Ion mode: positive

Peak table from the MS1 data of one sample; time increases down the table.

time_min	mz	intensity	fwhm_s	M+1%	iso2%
1.51	134.051	7.1e0	5	-	-
1.52	307.586	1.0e1	4	-	-
1.52	166.085	7.4e0	3	-	-
1.53	335.948	3.7e1	4	-	-
1.53	147.031	3.5e1	5	-	-
1.53	682.907	2.2e1	3	-	-
1.53	684.976	5.1e0	3	-	-
1.54	391.975	2.7e1	5	-	-
1.54	222.056	2.0e1	3	-	-
1.54	382.021	8.1e0	5	-	-
1.54	484.118	7.4e0	5	-	-
1.55	442.975	3.1e1	4	-	-
1.55	140.011	1.3e1	6	-	-
1.56	189.125	2.9e1	5	-	-
1.56	329.954	5.1e0	5	-	-
1.56	189.041	1.6e1	7	-	-
1.56	383.067	6.1e0	3	-	-
1.58	229.153	4.1e1	6	-	-
1.58	143.958	1.6e1	4	-	-
1.59	381.087	2.4e1	3	-	-
1.59	175.110	1.0e1	5	-	-
1.60	113.967	3.0e1	4	-	-
1.60	114.984	5.1e0	4	-	-
1.60	455.003	5.1e0	4	-	-
1.61	145.052	6.1e0	6	-	-
1.62	130.970	2.3e1	5	-	-
1.63	293.576	6.1e0	4	-	-
1.64	148.058	9.8e0	4	-	-
1.65	185.965	7.2e0	5	-	-
1.65	120.081	4.1e0	3	-	-
1.65	133.063	4.1e0	5	-	-
1.66	131.055	4.1e0	3	-	-
1.67	338.096	2.4e1	7	-	-
1.67	275.990	8.5e0	5	-	-
1.69	346.123	1.7e1	6	-	-
1.69	115.043	9.1e0	2	-	-
1.69	153.041	7.1e0	4	-	-
1.70	143.961	2.1e1	9	-	-
1.70	544.129	1.5e1	4	-	-
1.70	381.089	1.5e1	3	-	-
